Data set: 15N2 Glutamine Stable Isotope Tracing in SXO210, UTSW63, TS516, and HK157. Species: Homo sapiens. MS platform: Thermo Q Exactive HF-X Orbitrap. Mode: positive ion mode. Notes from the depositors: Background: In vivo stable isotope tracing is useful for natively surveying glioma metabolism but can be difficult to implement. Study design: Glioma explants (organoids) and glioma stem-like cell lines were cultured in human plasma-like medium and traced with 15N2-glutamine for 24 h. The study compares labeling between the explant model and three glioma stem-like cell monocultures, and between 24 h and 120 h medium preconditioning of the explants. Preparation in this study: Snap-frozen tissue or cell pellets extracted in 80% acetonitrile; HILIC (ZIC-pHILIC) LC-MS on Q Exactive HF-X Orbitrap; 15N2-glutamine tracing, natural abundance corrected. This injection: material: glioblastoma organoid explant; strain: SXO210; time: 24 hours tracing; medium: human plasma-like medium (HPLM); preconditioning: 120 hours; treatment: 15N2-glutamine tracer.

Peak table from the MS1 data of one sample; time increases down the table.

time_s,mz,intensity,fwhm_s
170,546.400,1.9e5,17
170,130.059,1.6e5,9
172,415.324,7.2e5,17
172,415.211,4.7e5,25
172,372.347,2.1e5,13
173,148.100,3.7e5,9
173,195.122,3.0e5,20
173,774.541,2.9e5,15
173,440.313,2.5e5,19
173,748.526,1.9e5,13
173,134.096,1.7e5,6
173,84.508,1.7e5,27
174,305.293,4.0e5,11
174,396.331,1.8e5,15
175,225.202,7.9e5,13
175,430.388,7.2e5,34
175,227.116,5.0e5,17
175,228.123,3.1e5,9
175,315.264,3.0e5,17
175,816.570,3.0e5,9
175,184.169,2.3e5,36
175,227.135,2.1e5,8
175,194.154,1.5e5,16
175,118.065,1.4e5,6
176,386.289,1.1e6,33
176,203.183,5.9e5,22
176,456.404,2.2e5,16
176,775.544,2.0e5,14
176,227.104,1.8e5,13
176,413.308,1.8e5,11
176,534.311,1.8e5,14
176,298.096,1.5e5,14
176,319.227,1.5e5,7
177,136.021,1.8e5,5
177,152.047,1.4e5,8
177,100.342,1.2e5,14
178,116.107,3.2e5,13
178,482.404,2.1e5,14
178,718.537,1.9e5,8
178,288.216,1.7e5,7
178,97.065,1.4e5,10
179,102.091,9.6e5,23
179,227.117,8.7e5,15
179,318.279,5.8e5,19
179,606.553,4.0e5,16
179,87.055,2.5e5,22
179,387.293,2.3e5,31
179,212.152,1.6e5,64
179,652.538,1.6e5,17
179,94.065,1.6e5,17
179,100.112,1.5e5,7
181,167.092,1.1e6,18
181,300.326,1.0e6,32
181,105.042,8.1e5,9
181,304.343,4.7e5,10
181,226.619,3.5e5,17
181,403.361,2.4e5,11
181,792.589,2.3e5,17
181,155.154,2.2e5,21
181,158.154,2.0e5,19
181,213.094,1.7e5,21
181,526.431,1.3e5,41
182,777.562,2.8e5,22
182,257.303,2.4e5,11
182,184.579,2.3e5,9
182,572.436,2.2e5,24
182,227.142,2.2e5,32
182,781.593,2.1e5,50
183,188.092,7.4e5,25
183,423.182,2.4e5,18
183,384.274,1.6e5,10
183,319.282,1.6e5,11
184,227.130,6.9e5,24
184,109.101,2.2e5,16
184,300.469,1.7e5,29
184,466.352,1.5e5,9
184,119.126,1.5e5,11
185,227.146,1.6e5,16
185,655.565,1.3e5,8
185,89.071,1.1e5,7
185,80.330,9.9e4,5
186,228.195,5.2e5,16
186,226.116,2.9e5,6
186,304.344,2.1e5,18
186,744.553,1.7e5,22
186,797.624,1.5e5,15
186,464.143,1.5e5,32
186,718.573,1.4e5,19
186,208.108,1.3e5,22
186,447.116,1.1e5,8
186,814.632,9.4e4,8
187,106.086,1.2e6,18
187,228.268,6.5e5,46
187,402.357,6.3e5,47
187,116.070,6.3e5,17
187,165.113,5.6e5,7
187,151.116,4.1e5,62
187,305.298,3.3e5,8
187,651.533,3.2e5,34
187,751.546,3.1e5,68
187,816.572,2.7e5,26
187,385.153,1.8e5,26
187,89.079,9.6e4,9
189,77.799,1.1e5,10
189,219.611,9.6e4,10
190,227.117,9.3e5,23
190,227.187,4.8e5,19
190,815.698,1.8e5,29
190,426.342,1.2e5,7
191,809.587,2.7e5,8
191,227.103,2.0e5,13
191,194.085,1.8e5,25
191,155.081,1.3e5,10
191,707.541,1.2e5,48
191,81.988,1.2e5,7
191,213.160,1.1e5,8
191,146.117,1.0e5,9
192,227.130,9.7e5,22
192,212.603,4.2e5,8
192,212.101,2.9e5,26
192,169.069,1.9e5,18
192,204.123,1.6e5,13
192,438.378,1.3e5,14
192,170.081,1.1e5,22
192,365.206,1.1e5,13
192,622.399,1.1e5,7
193,603.533,2.4e5,16
193,152.047,1.4e5,15
193,257.303,1.1e5,14
193,520.339,9.9e4,16
194,150.055,7.4e5,17
194,227.152,2.0e5,15
194,227.096,1.8e5,26
194,611.540,1.5e5,23
194,419.314,1.4e5,10
194,780.551,1.2e5,19
194,369.121,1.1e5,8
195,219.108,2.5e5,34
195,304.323,2.3e5,9
195,80.049,2.1e5,33
195,172.116,2.0e5,23
195,118.065,1.8e5,31
195,117.102,1.7e5,17
195,189.113,1.1e5,26
195,384.274,1.0e5,11
195,534.312,9.2e4,8
195,252.049,8.3e4,8
197,227.137,2.9e5,22
197,304.278,1.7e5,15
198,104.107,7.4e5,5
198,198.149,4.5e5,14
198,216.159,2.6e5,9
198,838.631,1.4e5,21
198,730.573,1.4e5,44
198,425.345,1.0e5,8
198,162.076,6.7e4,7
198,227.644,6.3e4,10
199,763.601,2.0e5,27
199,304.281,1.7e5,8
199,796.584,1.3e5,8
199,89.071,9.6e4,6
199,528.666,9.2e4,10
199,422.326,8.9e4,17
199,332.443,8.1e4,9
200,304.204,2.9e5,10
200,162.112,2.8e5,5
200,813.619,2.0e5,32
200,80.948,1.7e5,9
200,134.071,1.1e5,31
200,213.094,1.1e5,26
200,689.558,8.9e4,13
200,726.542,8.4e4,9
201,250.093,1.5e6,31
201,207.124,6.2e5,51
201,705.590,3.6e5,16
201,149.023,2.9e5,18
201,100.112,1.8e5,16
201,304.272,1.6e5,10
201,172.133,1.5e5,31
201,98.071,1.3e5,26
201,126.066,1.1e5,15
201,432.237,1.1e5,10
201,155.081,1.1e5,22
201,144.927,1.0e5,13
201,194.154,1.0e5,29
201,834.600,1.0e5,9
201,96.044,9.4e4,14
201,379.304,7.2e4,8
202,198.079,5.2e5,18
202,282.279,1.5e5,21
202,604.537,1.1e5,24
202,688.499,1.0e5,10
202,178.122,1.0e5,13
202,119.090,7.9e4,7
203,346.331,3.0e5,30
203,110.071,1.2e5,13
203,97.065,8.6e4,7
205,166.097,1.1e6,85
205,271.318,8.7e5,59
205,377.229,2.9e5,32
